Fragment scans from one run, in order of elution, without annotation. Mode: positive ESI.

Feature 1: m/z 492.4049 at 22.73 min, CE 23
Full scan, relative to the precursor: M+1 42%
[92.0845, 1.000]
[110.9002, 0.880]
[189.8055, 0.937]
[195.0042, 0.899]
[450.1292, 0.939]

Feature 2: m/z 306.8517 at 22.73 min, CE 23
[115.1572, 0.205]
[138.0396, 0.236]
[164.9204, 1.000]
[225.2585, 0.205]
[279.7933, 0.210]
[306.8518, 0.852]

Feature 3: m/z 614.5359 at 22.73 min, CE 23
[131.9149, 0.574]
[202.0887, 1.000]
[207.1709, 0.520]
[254.1793, 0.536]
[320.7693, 0.575]
[357.0709, 0.705]

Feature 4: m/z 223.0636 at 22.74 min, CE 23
[60.9110, 0.152]
[186.0023, 0.163]
[223.0636, 1.000]

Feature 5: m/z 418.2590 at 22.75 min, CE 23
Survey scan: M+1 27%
[55.9766, 0.612]
[88.9784, 1.000]
[205.2155, 0.671]
[248.8455, 0.708]
[291.3097, 0.676]
[351.2512, 0.646]
[359.3158, 0.591]

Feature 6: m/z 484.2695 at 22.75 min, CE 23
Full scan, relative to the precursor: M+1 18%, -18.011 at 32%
[176.8336, 0.426]
[189.1698, 0.429]
[202.0657, 0.679]
[304.0792, 0.402]
[308.2566, 0.390]
[382.7593, 0.344]
[484.2759, 1.000]

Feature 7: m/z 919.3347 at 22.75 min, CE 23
[192.0287, 0.543]
[196.9564, 0.546]
[202.0888, 1.000]
[415.0032, 0.611]
[640.3430, 0.535]
[719.9102, 0.564]

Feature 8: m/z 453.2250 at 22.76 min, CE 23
[84.0162, 0.219]
[141.9680, 0.170]
[190.0794, 0.182]
[197.2021, 0.213]
[243.0353, 0.218]
[453.2251, 1.000]

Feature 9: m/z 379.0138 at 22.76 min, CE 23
[58.1000, 0.834]
[68.5920, 0.900]
[80.2228, 0.828]
[89.4700, 0.719]
[105.4228, 0.953]
[116.6774, 0.803]
[125.2674, 0.810]
[131.2727, 0.847]
[137.7248, 0.874]
[145.3545, 0.838]
[148.8916, 0.900]
[165.6776, 0.839]
[177.3923, 1.000]
[183.6412, 0.811]
[214.6254, 0.928]

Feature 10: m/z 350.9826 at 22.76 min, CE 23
[50.8475, 0.890]
[59.6376, 0.702]
[60.2834, 0.706]
[60.3753, 0.821]
[70.6169, 0.709]
[77.5875, 0.707]
[97.5179, 0.837]
[123.5808, 0.859]
[159.4258, 0.859]
[172.4503, 0.784]
[211.0390, 0.789]
[282.9051, 1.000]
[287.4944, 0.863]

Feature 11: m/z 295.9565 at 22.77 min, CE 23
[90.9764, 0.748]
[112.8649, 0.788]
[138.0043, 0.709]
[165.8664, 0.676]
[202.0658, 1.000]
[206.1559, 0.758]
[245.1631, 0.661]
[269.8082, 0.732]
[280.8934, 0.693]

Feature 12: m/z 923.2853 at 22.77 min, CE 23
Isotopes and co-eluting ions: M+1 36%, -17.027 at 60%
[264.0281, 0.055]
[681.8488, 0.059]
[862.0972, 0.072]
[923.2840, 1.000]

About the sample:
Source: Homo sapiens
Mass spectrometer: Thermo Orbitrap Exploris 240
Material: cultured fibroblast cells
Strain: HFF-hTERT fibroblasts
Treatment: HCMV infection (TB40/E-GFP)
Time: 72 hours post infection
This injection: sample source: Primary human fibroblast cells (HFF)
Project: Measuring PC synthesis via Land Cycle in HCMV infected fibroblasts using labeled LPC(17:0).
